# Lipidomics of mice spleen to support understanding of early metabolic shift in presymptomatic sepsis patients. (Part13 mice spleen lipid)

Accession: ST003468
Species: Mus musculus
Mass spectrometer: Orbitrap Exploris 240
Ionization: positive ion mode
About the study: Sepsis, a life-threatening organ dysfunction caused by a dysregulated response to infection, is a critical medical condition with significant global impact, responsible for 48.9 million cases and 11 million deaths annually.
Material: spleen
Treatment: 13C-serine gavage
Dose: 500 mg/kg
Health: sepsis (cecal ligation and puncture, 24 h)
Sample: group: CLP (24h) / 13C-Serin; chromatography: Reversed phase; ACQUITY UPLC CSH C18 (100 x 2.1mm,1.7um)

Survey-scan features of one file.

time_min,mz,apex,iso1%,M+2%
3.03,597.117,4.8e5,-,-
3.03,642.174,4.4e5,-,-
3.04,588.418,2.6e6,44,11
3.04,515.329,2.5e6,-,-
3.04,560.386,6.4e5,-,-
3.04,371.240,4.6e5,-,-
3.04,681.996,3.6e5,-,-
3.05,614.142,4.0e6,57,44
3.05,659.482,4.0e5,76,-
3.05,214.918,3.9e5,-,-
3.10,688.162,1.2e6,67,46
3.10,671.134,8.8e5,68,53
3.10,637.468,5.2e5,74,-
3.10,582.208,3.9e5,49,39
3.11,319.263,3.9e5,-,-
3.12,654.515,3.8e5,45,-
3.12,300.145,3.7e5,-,-
3.13,764.159,1.4e6,69,63
3.13,788.544,3.6e5,41,-
3.14,475.342,7.0e5,35,-
3.14,760.647,6.5e5,49,-
3.14,370.368,4.8e5,-,-
3.14,517.345,4.4e5,35,-
3.15,443.268,3.7e6,26,4
3.15,746.595,2.8e6,-,-
3.15,736.597,2.8e6,103,-
3.15,769.574,2.5e6,43,13
3.15,770.535,2.0e6,52,16
3.15,818.567,1.8e6,38,-
3.15,397.272,1.8e6,23,-
3.15,741.582,1.5e6,53,16
3.15,1121.866,9.6e5,56,-
3.15,741.092,9.2e5,-,-
3.15,785.599,7.6e5,-,-
3.15,371.240,7.6e5,-,-
3.15,762.569,7.4e5,-,-
3.15,768.578,6.0e5,-,-
3.15,497.324,5.9e5,31,-
3.15,763.053,4.6e5,-,-
3.15,869.563,3.7e5,75,-
3.15,785.548,3.6e5,-,-
3.16,763.566,3.2e6,46,15
3.16,359.316,3.0e6,21,-
3.16,341.305,2.7e6,22,-
3.16,791.548,2.2e6,40,34
3.16,853.539,8.3e5,46,17
3.16,427.290,6.4e5,34,-
3.16,786.601,6.3e5,34,-
3.16,376.342,4.9e5,-,-
3.16,549.455,4.3e5,-,-
3.16,825.535,4.2e5,42,-
3.16,840.158,3.5e5,59,85
3.17,741.640,3.1e6,-,-
3.17,690.139,1.9e6,65,52
3.17,503.328,5.1e5,28,-
3.18,373.081,4.8e5,-,-
3.18,310.310,4.6e5,-,-
3.18,357.049,3.8e5,38,-
3.18,610.489,3.6e5,-,-
3.18,814.560,3.5e5,-,-
3.19,336.326,1.8e6,24,-
3.19,511.256,8.6e5,25,-
3.20,798.699,1.6e6,36,-
3.20,770.668,1.3e6,44,13
3.20,597.115,8.3e5,52,43
3.20,784.685,4.9e5,-,-
3.20,658.226,4.6e5,-,-
3.20,571.429,4.2e5,-,-
3.20,769.670,3.8e5,-,-
3.22,593.158,2.7e6,53,38
3.22,772.464,7.6e5,53,-
3.22,579.105,7.1e5,38,27
3.22,642.174,6.6e5,55,-
3.22,716.401,5.8e5,60,-
3.23,596.474,8.1e5,23,-
3.23,543.133,4.8e5,-,-
3.24,505.178,2.9e6,36,25
3.24,449.115,2.4e6,21,-
3.24,658.202,2.0e6,50,37
3.24,635.129,1.4e6,50,55
3.24,564.251,1.2e6,47,37
3.24,686.235,1.1e6,64,33
3.24,672.218,9.0e5,57,46
3.24,359.028,7.3e5,35,-
3.24,549.416,5.6e5,48,-
3.24,379.282,4.4e5,-,-
3.24,527.160,3.8e5,-,-
3.25,630.172,3.2e6,57,57
3.25,464.374,8.0e5,33,-
3.25,403.278,7.3e5,-,-
3.25,651.102,6.5e5,56,-
3.25,523.096,6.2e5,-,-
3.25,566.462,4.9e5,-,-
3.26,537.148,1.3e6,44,-
3.26,391.284,1.1e6,17,-
3.26,415.037,1.1e6,28,22
3.26,324.362,6.8e5,23,-
3.26,595.133,6.6e5,49,-
3.26,413.267,6.1e5,-,-
3.26,976.533,3.7e5,85,-
3.27,447.099,3.9e6,35,20
3.27,582.207,2.4e6,50,29
3.27,559.131,2.0e6,46,31
3.27,575.105,1.6e6,43,42
3.27,425.305,3.6e5,-,-
3.28,524.129,4.0e6,46,35
3.28,503.108,3.9e6,45,26
3.28,507.103,2.9e6,42,29
3.28,778.211,2.0e6,63,59
3.28,596.223,9.9e5,55,34
3.28,505.086,7.0e5,43,-
3.28,552.160,3.8e5,-,-
3.29,568.192,2.0e6,45,27
3.29,521.118,1.8e6,52,34
3.29,656.226,1.8e6,60,42
3.29,470.421,1.2e6,33,-
3.29,552.447,6.9e5,30,-
3.29,649.124,6.2e5,64,43
3.29,431.068,4.8e5,38,31
3.29,684.257,4.1e5,-,-
3.29,672.243,3.8e5,-,-
3.30,632.193,6.1e5,27,-
3.30,633.150,6.1e5,48,34
3.30,764.159,4.4e5,-,-
3.30,765.160,3.8e5,-,-
3.31,688.161,9.6e5,-,-
3.31,690.161,4.9e5,38,-
3.32,402.358,7.3e5,21,-
3.33,388.342,4.5e6,25,-
3.33,414.358,1.2e6,32,-
3.33,301.237,6.8e5,-,-
3.33,840.158,5.6e5,81,70
3.33,458.420,4.9e5,-,-
3.35,593.158,1.8e6,57,38
3.35,508.420,5.2e5,27,-
3.37,588.447,6.2e5,-,-
3.37,593.403,4.7e5,-,-
3.40,452.446,1.3e6,30,-
3.40,778.211,1.0e6,71,62
3.42,340.285,4.3e5,42,-
3.43,297.082,4.0e6,-,-
3.43,355.070,2.8e6,33,18
3.43,461.151,1.0e6,-,-
3.43,298.082,8.1e5,-,-
3.43,499.107,6.3e5,42,38
3.43,462.152,6.2e5,-,-
3.43,506.209,6.0e5,43,32
3.43,482.173,5.8e5,22,-
3.43,239.095,4.7e5,-,-
3.43,221.084,4.6e5,-,-
3.43,479.373,4.4e5,35,-
3.43,552.462,4.3e5,45,-
3.44,431.068,2.3e6,38,24
3.44,299.062,2.1e6,-,-
3.44,670.242,1.3e6,61,-
3.44,611.168,1.1e6,-,-
3.44,649.124,9.3e5,52,-
3.44,633.147,8.4e5,59,-
3.44,684.257,7.3e5,63,-
3.44,281.051,6.1e5,-,-
3.44,299.078,6.0e5,-,-
3.44,360.362,5.5e5,-,-
3.44,300.061,3.5e5,-,-
3.46,656.226,3.1e6,67,-
3.46,593.158,3.1e6,50,-
3.46,521.118,2.7e6,43,28
3.46,687.236,7.9e5,67,22
3.46,429.089,7.8e5,36,29
3.46,612.167,7.2e5,60,-
3.46,503.107,4.7e5,54,28
3.47,595.135,3.6e6,52,46
3.47,635.128,3.1e6,54,38
3.47,651.102,2.4e6,55,44
3.47,672.219,2.2e6,66,44
3.47,686.234,1.0e6,-,-
3.47,523.096,6.2e5,49,34
3.47,656.192,4.2e5,64,-
3.47,640.231,4.1e5,64,-
3.47,563.074,3.8e5,50,25
3.48,338.342,4.0e5,30,-
3.52,558.406,7.2e5,35,-
3.52,512.467,6.9e5,34,-
3.53,690.140,8.7e5,62,44
3.56,546.407,3.3e6,35,7
3.56,473.318,1.8e6,30,6
3.56,584.452,1.1e6,36,-
3.56,518.376,4.9e5,31,-
3.57,368.425,3.9e6,29,4
3.57,299.062,3.6e6,-,-
3.57,580.192,1.8e6,58,35
3.57,223.064,1.7e6,-,-
3.57,559.074,1.2e6,-,-
3.57,503.107,9.5e5,-,-
3.57,560.074,7.2e5,-,-
3.57,300.061,6.2e5,-,-
3.57,504.108,5.9e5,-,-
3.57,225.043,5.5e5,-,-
3.57,561.072,5.2e5,39,-
3.57,543.100,3.7e5,39,-
3.59,297.082,1.2e6,26,-
3.59,281.052,7.7e5,-,-
3.59,301.058,5.3e5,-,-
3.60,688.198,5.0e5,49,51
3.60,552.160,3.9e5,46,-
3.62,478.178,1.4e6,40,27
3.62,355.070,1.2e6,32,-
3.62,589.346,4.0e5,39,-
3.64,723.588,4.2e6,47,12
3.64,362.298,2.2e6,47,-
3.64,688.161,9.3e5,59,53
3.66,562.402,1.2e6,42,-
3.67,489.313,6.3e5,28,-
3.68,518.376,3.9e6,38,-
3.68,502.345,8.7e5,-,-
3.70,481.284,2.2e6,29,-
3.70,560.423,1.6e6,-,-
3.70,403.240,5.8e5,-,-
3.74,268.978,3.0e6,-,-
3.74,743.239,3.0e6,-,-
3.75,651.146,3.3e6,-,-
3.75,464.131,3.0e6,-,-
3.75,281.051,2.3e6,-,-
3.75,884.543,2.0e6,-,-
3.76,716.229,4.3e6,54,-
3.76,519.139,3.9e6,-,-
3.76,285.010,3.2e6,-,-
3.76,227.450,1.7e6,-,-
3.79,633.150,3.5e6,54,-
3.79,521.118,3.5e6,-,-
3.80,656.226,2.9e6,52,-
3.80,649.124,1.8e6,58,-
3.80,523.116,1.3e6,-,-
3.80,670.241,1.2e6,-,-
3.81,554.176,6.3e5,-,-
3.81,632.192,6.1e5,-,-
3.83,672.241,4.8e5,-,-
3.85,572.422,4.0e6,45,10
3.85,499.334,1.7e6,43,-
3.85,388.394,1.2e6,-,-
3.85,544.391,9.9e5,34,-
3.85,558.407,3.5e5,-,-
3.86,354.409,1.3e6,30,-
3.88,669.152,8.7e5,66,58
3.89,709.145,7.2e5,66,55
3.92,360.324,2.9e6,22,-
3.92,321.315,1.2e6,27,-
3.94,860.544,2.2e6,54,17
3.94,340.394,2.0e6,35,-
3.94,422.294,9.3e5,26,-
3.94,697.658,7.3e5,65,-
3.94,560.423,7.1e5,43,-
3.94,487.333,4.6e5,41,-
3.96,744.224,8.1e5,63,52
3.97,716.193,4.3e5,68,50
4.00,612.164,3.8e5,-,-
4.01,886.559,4.3e5,70,26
4.01,300.145,3.5e5,-,-
4.02,371.240,4.9e5,19,-
4.02,836.254,3.9e5,80,74
4.02,780.190,3.7e5,-,-
4.03,594.158,6.2e5,-,-
4.03,850.179,4.2e5,79,57
4.03,595.160,4.1e5,28,-
4.04,705.195,3.8e6,-,-
4.04,732.222,3.2e6,66,52
4.04,760.254,3.2e6,70,55
4.04,706.193,3.1e6,40,19
4.04,822.147,2.7e6,84,67
4.04,586.438,2.3e6,42,9
4.04,746.238,1.6e6,62,61
4.04,513.349,1.6e6,34,9
4.04,558.405,3.7e5,36,-
4.06,836.544,2.5e6,55,17
4.06,709.148,1.6e6,69,49
4.06,725.121,7.4e5,58,67
4.06,572.421,4.7e5,37,17
4.08,429.089,5.3e5,-,-
4.09,538.181,2.8e6,51,33
4.09,852.230,1.9e6,71,66
4.09,508.376,9.6e5,26,-
4.09,529.494,9.5e5,35,-
4.09,515.478,8.3e5,41,-
4.09,398.399,6.8e5,34,-
4.10,270.243,1.0e6,20,-
4.10,460.363,3.7e5,23,-
4.12,705.213,4.5e6,43,14
4.12,730.245,3.2e6,70,43
4.12,675.677,1.9e6,58,18
4.12,505.087,1.8e6,48,32
4.12,685.186,1.2e6,-,-
4.12,707.168,1.2e6,64,54
4.12,577.127,1.1e6,50,32
4.12,723.143,9.3e5,-,-
4.12,489.055,8.5e5,41,29
4.12,724.143,6.9e5,70,42
4.12,687.185,6.9e5,33,-
4.12,312.326,5.5e5,-,-
4.12,746.259,4.7e5,-,-
4.13,686.186,9.2e5,-,-
4.13,819.516,5.0e5,-,-
4.13,360.324,4.3e5,-,-
4.13,716.229,3.5e5,72,-
4.14,652.285,4.0e5,-,-
4.14,633.150,3.6e5,-,-
4.14,764.162,3.6e5,-,-
4.15,202.078,3.5e6,16,-
4.15,299.062,2.1e6,18,14
4.15,638.270,1.8e6,57,40
4.15,372.101,9.7e5,-,-
4.15,355.070,7.9e5,31,23
4.15,600.147,6.0e5,53,-
4.15,598.285,5.3e5,-,-
4.15,368.425,4.6e5,-,-
4.15,579.197,4.5e5,-,-
4.15,581.198,4.0e5,-,-
4.15,281.053,3.8e5,-,-
4.15,601.181,3.7e5,-,-
4.16,503.107,2.4e6,52,21
4.16,617.153,8.9e5,62,50
4.16,209.102,6.2e5,-,-
4.16,536.165,6.0e5,-,-
4.16,203.086,5.4e5,-,-
4.16,336.260,5.3e5,-,-
4.16,373.099,4.6e5,-,-
4.16,623.235,4.5e5,-,-
4.16,610.239,4.3e5,-,-
4.17,503.887,3.4e6,64,-
4.17,1006.767,1.0e6,58,17
4.17,657.228,6.2e5,67,-
4.17,628.249,5.6e5,-,-
4.19,822.147,2.3e6,70,57
4.19,934.639,5.5e5,47,-
4.20,649.124,3.9e5,57,-
4.20,850.178,3.6e5,-,-
4.21,642.211,2.6e6,61,41
4.21,656.226,9.0e5,-,-
4.21,629.378,3.6e5,46,-
4.23,862.559,3.6e5,68,-
4.25,852.230,8.8e5,78,71
4.26,758.276,1.1e6,68,52
4.26,685.187,9.5e5,-,-
4.26,686.187,7.3e5,-,-
4.26,687.186,5.4e5,35,-
4.26,723.143,4.9e5,58,63
4.26,505.087,4.1e5,45,33
4.26,707.169,3.9e5,66,49
4.27,730.245,2.1e6,62,48
4.28,812.544,3.3e6,48,13
4.28,795.517,7.8e5,51,14
4.28,223.064,4.6e5,-,-
4.28,817.499,4.2e5,51,-
4.30,429.089,6.0e5,-,-
4.30,431.104,3.7e5,37,25
4.31,538.181,2.2e6,48,32
4.33,598.148,7.6e5,49,38
4.34,856.512,9.1e5,66,18
4.34,808.224,6.1e5,-,-
4.34,886.560,4.3e5,62,28
4.34,862.559,3.8e5,76,-
4.35,818.242,9.8e5,70,55
4.35,488.395,4.5e5,28,-
4.36,726.531,1.7e6,48,17
4.36,670.468,1.3e6,46,11
4.36,838.559,5.8e5,55,-
4.36,574.438,4.7e5,38,-
4.36,698.499,4.5e5,44,-
4.37,822.147,3.0e6,71,66
4.37,850.179,6.6e5,69,64
4.38,804.227,1.6e6,-,-
4.38,714.250,9.6e5,71,60
4.39,727.143,1.6e6,71,51
4.39,805.228,1.4e6,67,35
4.40,783.110,2.2e6,72,66
4.40,503.887,1.1e6,61,-
4.40,853.231,7.1e5,78,41
4.42,745.153,5.1e5,-,-
4.42,767.135,4.2e5,72,78
4.42,809.223,4.2e5,72,40
4.43,667.177,2.2e6,66,49
4.43,780.191,2.0e6,68,58
4.43,836.254,9.7e5,69,70
4.43,771.517,8.6e5,49,-
4.43,758.276,8.2e5,70,55
4.43,337.274,5.3e5,27,-
4.43,496.472,4.4e5,31,-
4.43,746.154,4.2e5,73,36
4.44,788.543,2.6e6,50,13
4.44,793.498,4.1e5,50,-
4.46,445.120,4.5e6,40,23
4.46,355.070,1.2e6,28,21
4.46,239.095,8.8e5,15,12
4.46,535.170,8.0e5,42,33
4.46,221.084,5.8e5,-,-
4.46,1028.227,3.8e5,96,91
4.46,573.126,3.6e5,52,38
4.47,580.228,1.9e6,59,39
4.47,972.164,1.2e6,91,94
4.48,422.399,2.0e6,32,-
4.51,822.482,4.5e6,56,19
4.51,829.584,3.5e6,57,17
